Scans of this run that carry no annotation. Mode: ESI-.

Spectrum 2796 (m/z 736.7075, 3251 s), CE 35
**above 60% of base peak** 718.1449
**25-60%** 454.8826,600.0809,671.6907,690.1249,719.7433
**5-25%** 442.0507,503.2582,602.9734,606.8286,652.8179,664.9927,701.1210,729.2269

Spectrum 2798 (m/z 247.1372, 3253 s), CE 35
**above 60% of base peak** 229.1489

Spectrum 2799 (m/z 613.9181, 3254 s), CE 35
**above 60% of base peak** 595.4724
**25-60%** 567.9833,569.6450,604.2444
**5-25%** 356.1191,396.8541,465.1703,466.2082,511.2831,545.3843,551.7457,556.5696,575.1257,596.5607

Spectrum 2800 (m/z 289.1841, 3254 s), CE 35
**above 60% of base peak** 271.1124
**5-25%** 227.2457,245.0860,253.1874

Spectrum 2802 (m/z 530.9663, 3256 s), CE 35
**above 60% of base peak** 331.1700,380.9505,485.4370,486.6639,503.6684,511.0195
**25-60%** 220.0685,281.0794,319.0692,403.2599,484.2205,498.5081,501.6954,502.4933

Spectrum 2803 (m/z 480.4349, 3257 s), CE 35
**above 60% of base peak** 461.8447
**25-60%** 281.1647,331.2028,332.2227,411.7974,413.0423,422.4662,434.0384,439.9972,444.1263,450.4828,454.0374,461.0196,463.1502

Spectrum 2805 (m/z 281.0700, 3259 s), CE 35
**above 60% of base peak** 263.1172,265.0546
**25-60%** 237.1179
**5-25%** 235.0838
**below 5%** 237.8335

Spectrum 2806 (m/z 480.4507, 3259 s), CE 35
**above 60% of base peak** 461.9989
**25-60%** 330.8793,414.9192,463.1034
**5-25%** 267.2227,315.1659,325.3622,377.1364,385.7593,434.4406,435.2603,437.3547,443.6953,460.2722

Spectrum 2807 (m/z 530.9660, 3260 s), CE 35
**above 60% of base peak** 331.0472,513.0976
**25-60%** 329.1655,486.8515,500.3084,512.2856,513.8406
**5-25%** 169.0881,277.1133,381.3423,399.3139,415.3500,417.4225,418.3957

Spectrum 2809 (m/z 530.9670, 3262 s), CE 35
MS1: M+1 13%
**above 60% of base peak** 281.0778,485.1737
**25-60%** 358.3018,446.1841,455.3981,512.4445,513.2167
**5-25%** 276.8843,331.1598,426.0666,441.1456,469.5093,484.2576,514.8617

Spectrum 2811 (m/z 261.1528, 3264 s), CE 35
**above 60% of base peak** 243.1952

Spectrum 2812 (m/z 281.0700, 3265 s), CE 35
**above 60% of base peak** 265.0942
**25-60%** 237.0162,263.1406
**5-25%** 235.0048,253.1978

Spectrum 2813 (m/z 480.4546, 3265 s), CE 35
**above 60% of base peak** 281.1003,302.3774,434.0622,457.2290,462.1755
**25-60%** 203.9924,219.0725,279.0345,303.9954,331.0191,369.0676,391.7824,406.9223,436.0815

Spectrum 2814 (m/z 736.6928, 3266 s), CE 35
**above 60% of base peak** 449.0790,530.6523,553.2651,591.7855,690.7646,718.7187
**25-60%** 622.5642,664.5277,690.1149,710.3413,717.7012
**5-25%** 440.0438,693.0936

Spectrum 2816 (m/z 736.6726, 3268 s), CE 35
**above 60% of base peak** 700.8900,718.6303
**25-60%** 405.1393,539.1907,574.4930,589.2555,652.7288,690.3585
**5-25%** 646.2383,669.3865,719.5064,722.3553

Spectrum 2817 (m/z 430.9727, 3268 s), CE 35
**above 60% of base peak** 385.0777,413.0534
**25-60%** 281.1203,357.0344,372.1472,387.1120,422.9514
**5-25%** 256.8044,282.0374,300.3212,332.1382,385.9899,399.2245,411.8237

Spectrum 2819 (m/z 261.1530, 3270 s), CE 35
**above 60% of base peak** 243.1198

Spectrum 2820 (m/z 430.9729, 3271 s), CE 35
**above 60% of base peak** 385.1772
**25-60%** 363.2226,387.1968,412.4240,413.3194,421.2970
**5-25%** 168.9374,281.2208,283.0822,322.2235,373.4069,386.3126,393.9466,395.3316

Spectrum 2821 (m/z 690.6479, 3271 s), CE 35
**above 60% of base peak** 645.5486,667.6757,672.3154
**25-60%** 524.2840,606.9124,622.2475,626.2560,643.7087,647.4274,673.0251
**5-25%** 251.0112,452.3173,542.6752,681.3781

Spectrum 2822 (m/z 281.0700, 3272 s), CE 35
**above 60% of base peak** 237.0649,263.1810,265.1787
**5-25%** 235.0294
**below 5%** 152.9257,213.0608,245.1418

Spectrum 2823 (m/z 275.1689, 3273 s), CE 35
**above 60% of base peak** 257.1830
**below 5%** 231.0727

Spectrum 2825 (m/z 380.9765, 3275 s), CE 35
**above 60% of base peak** 363.0311
**25-60%** 283.1401,334.3395,335.2295,341.1849,342.9872,346.4026
**5-25%** 181.0494,300.2269,313.2365,344.3039,345.1132,353.2846,362.1368

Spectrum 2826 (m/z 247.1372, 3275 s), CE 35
**above 60% of base peak** 229.2164

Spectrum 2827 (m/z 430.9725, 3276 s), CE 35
**above 60% of base peak** 387.1148,413.4593
**25-60%** 385.2333,410.9883
**5-25%** 173.0996,230.7633,256.9335,281.0616,327.3727,335.0118,351.2740,368.9102,395.1246,397.3631

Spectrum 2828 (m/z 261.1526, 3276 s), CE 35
**above 60% of base peak** 243.1249

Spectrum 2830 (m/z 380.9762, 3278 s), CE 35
**above 60% of base peak** 323.2167,337.2262,344.9724,362.2825,362.9894
**25-60%** 219.9520,268.1125,306.7968,335.0127,341.0645,363.8839
**5-25%** 250.0353,301.2291,328.2516

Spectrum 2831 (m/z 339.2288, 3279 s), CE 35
**above 60% of base peak** 277.3341,295.1345
**25-60%** 278.2062,321.1637
**5-25%** 183.0829,259.1168,293.0724,303.2210,322.1130
**below 5%** 251.1402,270.9906

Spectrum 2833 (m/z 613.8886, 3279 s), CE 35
**above 60% of base peak** 567.9071
**25-60%** 237.0207,399.3683,421.1940,488.0257,570.6102,573.0287,579.6573,594.3994,595.6716
**5-25%** 357.3478,440.2269,564.7579,596.9850

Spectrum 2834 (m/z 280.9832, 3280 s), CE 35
**above 60% of base peak** 263.1155,265.0621
**25-60%** 237.0125
**5-25%** 234.9951,245.2844,253.1522,260.9303

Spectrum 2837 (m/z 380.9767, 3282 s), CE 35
**above 60% of base peak** 309.3362,335.0017,362.3070,363.1133
**25-60%** 266.7673,285.2934,301.1955,313.1263,321.2502,337.2959,346.1995,353.2097,361.1281
**5-25%** 345.1886

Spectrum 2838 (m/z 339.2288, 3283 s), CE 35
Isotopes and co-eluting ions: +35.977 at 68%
**above 60% of base peak** 277.2369
**25-60%** 278.2720,295.2463,321.1750,322.3286
**5-25%** 183.0005,293.2030,323.2606

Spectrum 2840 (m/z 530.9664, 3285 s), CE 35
**above 60% of base peak** 471.1069,486.5151,512.4105,513.3474
**25-60%** 281.3129,381.1191,459.1979,462.6880,469.2709,479.3159,484.6530,494.9736,507.6924,521.6844

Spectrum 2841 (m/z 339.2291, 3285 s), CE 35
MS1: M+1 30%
**above 60% of base peak** 295.2390
**25-60%** 278.3208,321.3688,322.3109
**5-25%** 183.1073,197.1785,218.0965,251.0789,293.1340,299.0570,303.0051,323.2679
**below 5%** 198.1054,215.2690

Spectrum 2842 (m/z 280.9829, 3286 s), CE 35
**above 60% of base peak** 263.1252,265.0680
**25-60%** 237.1061
**5-25%** 235.1420,277.1096

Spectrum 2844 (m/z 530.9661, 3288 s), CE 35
**above 60% of base peak** 280.9851,512.4333
**25-60%** 219.1407,327.3023,484.7503,485.4031,522.0901
**5-25%** 269.2729,331.2717,340.3632,445.5385,454.1658,466.5396,513.4114

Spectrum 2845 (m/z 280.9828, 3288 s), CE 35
**above 60% of base peak** 263.0908,265.1352
**25-60%** 237.1259
**5-25%** 208.8798,234.9997
**below 5%** 201.0968

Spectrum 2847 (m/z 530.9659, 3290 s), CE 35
**above 60% of base peak** 281.1898,462.6993,485.3685
**25-60%** 277.7859,330.9904,381.2647,394.7842,428.7686,440.4534,467.2344,471.1032,484.6630,521.7299
**5-25%** 333.1600

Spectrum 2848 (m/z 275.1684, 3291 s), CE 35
**above 60% of base peak** 257.1660

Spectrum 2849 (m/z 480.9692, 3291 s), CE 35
**above 60% of base peak** 463.0773
**25-60%** 280.8897,416.9643,434.1788,435.1526,436.5034,437.5052,462.0338
**5-25%** 169.1009,220.7705,323.2192,377.3658,385.2281,435.7803

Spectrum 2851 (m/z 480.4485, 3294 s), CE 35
**above 60% of base peak** 281.0579,412.4093,462.0115
**25-60%** 168.9487,291.8203,390.0380,392.1794,433.9533
**5-25%** 317.2204,346.3054,437.5071,444.2998,448.1053,451.6861

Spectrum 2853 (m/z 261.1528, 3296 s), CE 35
**above 60% of base peak** 243.1828
**below 5%** 216.9885

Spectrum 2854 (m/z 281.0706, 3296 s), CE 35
**above 60% of base peak** 237.0825,263.1768,265.1473
**5-25%** 219.0451,234.9860,238.9569
**below 5%** 224.2130

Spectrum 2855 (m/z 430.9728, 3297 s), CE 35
**above 60% of base peak** 281.1721,385.2051,387.2196
**25-60%** 157.1670,168.9761,211.9439,255.2754,357.2748,371.2796,384.2969,386.3683,394.1984,412.2920,413.2104

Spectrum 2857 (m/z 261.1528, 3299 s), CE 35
**above 60% of base peak** 243.1565

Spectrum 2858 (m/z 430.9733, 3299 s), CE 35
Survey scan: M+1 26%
**above 60% of base peak** 413.2518
**25-60%** 169.0305,281.1623,384.2182,385.0913,386.8986,402.0866,412.2677,413.8557
**5-25%** 311.0580,342.9272,363.0563,386.0436,403.3907

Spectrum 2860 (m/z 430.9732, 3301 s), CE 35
**above 60% of base peak** 169.1694,385.0182,412.9011
**25-60%** 281.2576,371.4566,386.1122,387.0077,408.0657
**5-25%** 261.2788,283.0921,372.6956,410.9383,414.0421,426.2948

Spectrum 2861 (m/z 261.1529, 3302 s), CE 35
**above 60% of base peak** 243.1873

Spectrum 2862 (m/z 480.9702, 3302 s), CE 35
**above 60% of base peak** 433.8537
**25-60%** 331.0242,413.1957,419.0911,421.1890,435.3103,437.1014,461.9133
**5-25%** 281.0248,313.3613,315.1263,440.8876,445.3468,447.1973

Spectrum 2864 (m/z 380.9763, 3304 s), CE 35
**above 60% of base peak** 336.8168,362.2086,363.1806
**25-60%** 335.2762
**5-25%** 301.3427,315.1858,317.1477,324.2178,343.2505,344.4152,345.1989,346.4223,352.7060,361.0495

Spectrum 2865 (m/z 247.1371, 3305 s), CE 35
**above 60% of base peak** 229.1734

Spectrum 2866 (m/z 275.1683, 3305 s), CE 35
**above 60% of base peak** 257.2387

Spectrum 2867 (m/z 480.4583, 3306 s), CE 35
**above 60% of base peak** 434.2219
**25-60%** 461.0860,462.1737
**5-25%** 219.0121,281.1090,331.0221,359.2171,370.0840,380.9451,395.0539,415.9568,436.6770,441.9629,445.0390

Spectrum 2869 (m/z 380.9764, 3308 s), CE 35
**above 60% of base peak** 363.3288
**25-60%** 319.1178,362.2832
**5-25%** 127.1435,164.1554,168.8535,202.0347,278.9998,280.1261,295.8867,309.1791,310.2283,334.3139,345.2330

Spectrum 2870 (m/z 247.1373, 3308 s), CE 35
**above 60% of base peak** 229.1221

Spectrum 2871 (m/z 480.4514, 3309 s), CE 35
**above 60% of base peak** 436.3014,461.2066,463.1017
**25-60%** 169.1849,227.8112,331.1601,412.1432,434.4107,462.2489
**5-25%** 219.0430,339.2368,366.0723,418.0784,442.1785

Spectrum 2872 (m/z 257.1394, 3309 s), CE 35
**above 60% of base peak** 213.0981,239.2178
**25-60%** 177.1580,195.2214,211.0234
**5-25%** 111.0545,169.0916,183.2049,197.1871,221.1022,236.9552
**below 5%** 215.0162

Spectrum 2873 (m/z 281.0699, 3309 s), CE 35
**above 60% of base peak** 263.0555,265.0951
**25-60%** 237.1341
**5-25%** 167.2032,235.0990,266.0695
**below 5%** 213.0341,253.3049

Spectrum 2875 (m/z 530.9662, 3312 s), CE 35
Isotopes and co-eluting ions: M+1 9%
**above 60% of base peak** 280.9133,331.1985,484.8846,513.1827
**25-60%** 300.2872,400.9168,468.1058,468.7598,470.4752,485.5057,488.4775,491.1431,512.2139
**5-25%** 434.3282

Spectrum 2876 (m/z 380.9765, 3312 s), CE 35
**above 60% of base peak** 363.1925
**25-60%** 168.9908,337.1666,345.2856
**5-25%** 119.0234,122.8510,143.0881,287.3498,297.0516,313.1803,334.1254,335.4046,361.2132,362.1758

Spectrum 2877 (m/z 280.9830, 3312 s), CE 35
**above 60% of base peak** 263.1666,265.1388
**25-60%** 237.1311
**5-25%** 234.9473

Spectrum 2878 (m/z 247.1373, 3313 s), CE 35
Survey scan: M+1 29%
**above 60% of base peak** 229.1055

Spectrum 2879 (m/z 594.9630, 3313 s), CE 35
**above 60% of base peak** 531.0109
**5-25%** 486.8406,549.2953,576.3326
**below 5%** 550.0766

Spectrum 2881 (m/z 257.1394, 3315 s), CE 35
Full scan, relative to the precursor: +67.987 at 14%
**above 60% of base peak** 239.1627
**25-60%** 177.1684,195.0912,211.1668,213.1564
**5-25%** 169.0672,197.0054,220.9878,241.0403

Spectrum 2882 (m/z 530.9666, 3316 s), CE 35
**above 60% of base peak** 512.9673
**25-60%** 280.8307,448.8876,495.3929,511.2073
**5-25%** 268.8133,368.0560,381.0043,419.2095,435.1712,451.4153,468.8765,487.3853,522.0773

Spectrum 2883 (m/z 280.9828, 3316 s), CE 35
**above 60% of base peak** 236.9917,263.0534,265.1745
**below 5%** 96.9367

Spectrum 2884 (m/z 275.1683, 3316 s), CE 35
**above 60% of base peak** 257.2451
**below 5%** 231.0067

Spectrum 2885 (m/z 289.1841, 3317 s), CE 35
**above 60% of base peak** 271.1953
**5-25%** 253.1368

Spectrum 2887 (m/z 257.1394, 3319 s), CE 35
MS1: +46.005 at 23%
**above 60% of base peak** 239.2355
**25-60%** 195.1030,213.0637,241.0934
**5-25%** 86.8931,169.0122,177.1752,211.0456,221.1501,228.8539
**below 5%** 189.1491

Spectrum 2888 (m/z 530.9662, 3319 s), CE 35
**above 60% of base peak** 331.2092,484.9695
**25-60%** 200.2581,495.2394,513.1273
**5-25%** 218.9750,229.1089,434.0072,445.4695,466.8046,469.6816,493.3745,506.3218,510.1363

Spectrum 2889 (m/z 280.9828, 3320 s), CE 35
**above 60% of base peak** 263.0263,265.0869
**25-60%** 237.1163
**5-25%** 235.1191,261.1049
**below 5%** 220.9182

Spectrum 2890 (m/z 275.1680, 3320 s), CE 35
**above 60% of base peak** 257.2170

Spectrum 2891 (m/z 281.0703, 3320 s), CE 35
**above 60% of base peak** 263.1705,265.0639
**25-60%** 237.0063
**5-25%** 235.1088,238.9604
**below 5%** 219.2711,266.1803

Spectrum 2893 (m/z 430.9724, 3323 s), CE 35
**above 60% of base peak** 168.9807,385.2712,387.3781,413.4487
**25-60%** 281.0789,357.0258,359.0020,369.3121,370.3899,384.6529,386.2987,412.7890
**5-25%** 263.3299,383.1232

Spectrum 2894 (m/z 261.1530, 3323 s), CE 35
**above 60% of base peak** 243.2490

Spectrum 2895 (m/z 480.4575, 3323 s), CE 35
**above 60% of base peak** 330.9672,461.9436,471.2349
**25-60%** 168.9047,411.9246,434.7430,436.1640,437.2176
**5-25%** 264.2426,295.3206,321.2794,326.3332,420.2946,461.0510

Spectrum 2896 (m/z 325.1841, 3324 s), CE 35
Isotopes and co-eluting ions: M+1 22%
**above 60% of base peak** 183.0615
**25-60%** 184.0554,307.8680
**5-25%** 196.9950,198.0479,262.1537,279.9607,281.2444,283.1962,310.1429,311.1397
**below 5%** 185.0588,261.2171

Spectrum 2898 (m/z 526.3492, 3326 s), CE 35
**above 60% of base peak** 339.2805

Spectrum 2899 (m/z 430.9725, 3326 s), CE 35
**above 60% of base peak** 385.2101,413.1801
**25-60%** 281.0233,282.0117,362.9229,384.2664,386.8789,411.1812
**5-25%** 266.9951,376.8028,386.0514,412.4667,414.2361,417.0096

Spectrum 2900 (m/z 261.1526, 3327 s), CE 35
**above 60% of base peak** 243.1349

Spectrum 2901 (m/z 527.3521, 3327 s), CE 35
**above 60% of base peak** 339.3256,340.3672
**5-25%** 504.9767
**below 5%** 443.1597

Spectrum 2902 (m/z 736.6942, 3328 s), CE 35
**above 60% of base peak** 690.9037
**25-60%** 701.0315,712.0127,717.1553
**5-25%** 454.1619,625.9684,642.8485,667.9156,671.1871,675.2773,713.1736,718.3007,719.5914

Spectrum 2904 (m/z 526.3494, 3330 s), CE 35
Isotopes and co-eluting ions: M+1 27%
**above 60% of base peak** 339.2911

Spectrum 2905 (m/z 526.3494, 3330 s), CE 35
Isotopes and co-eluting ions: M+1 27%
**above 60% of base peak** 339.3280,340.3635
**5-25%** 508.9180

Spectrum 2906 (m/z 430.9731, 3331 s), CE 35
**above 60% of base peak** 384.2629,385.2041,413.1996
**25-60%** 250.9969,280.9964,315.2894,343.2500,366.0079,386.1820,393.0280,401.0945,411.2049,412.3050,421.4811

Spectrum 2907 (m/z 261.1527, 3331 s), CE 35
**above 60% of base peak** 243.1824

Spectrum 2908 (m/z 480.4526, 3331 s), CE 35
**above 60% of base peak** 462.1106
**25-60%** 281.0087,434.3907,444.1484,461.0835
**5-25%** 319.1236,412.7220,414.9424,417.1365,458.3909,460.0639,462.7805,464.3405,471.8101

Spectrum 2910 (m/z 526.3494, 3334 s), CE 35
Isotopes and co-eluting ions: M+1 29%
**above 60% of base peak** 339.3549

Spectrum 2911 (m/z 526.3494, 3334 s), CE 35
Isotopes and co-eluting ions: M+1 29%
**above 60% of base peak** 339.2921,340.3196
**below 5%** 508.9974

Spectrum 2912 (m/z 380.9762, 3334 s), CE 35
**above 60% of base peak** 321.2607,362.2147,363.2086
**25-60%** 300.9324,335.0714,345.4276
**5-25%** 231.1885,277.1289,290.0582,297.2896,318.9178,337.3494,346.3057,348.0795

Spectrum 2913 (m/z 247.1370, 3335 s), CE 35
**above 60% of base peak** 229.1735

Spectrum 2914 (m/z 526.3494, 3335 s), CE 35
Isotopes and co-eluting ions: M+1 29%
**above 60% of base peak** 340.2706,341.2929
**25-60%** 339.2991
**5-25%** 330.7928,482.1552,505.5087,509.8395,518.5162
**below 5%** 323.3551,354.1004,393.2112,423.3401,500.3964,511.2360

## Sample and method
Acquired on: LTQ-FT (Thermo Fisher Scientific)
Sample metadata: a blank or control run
Dataset: LC-MS analysis of parsley
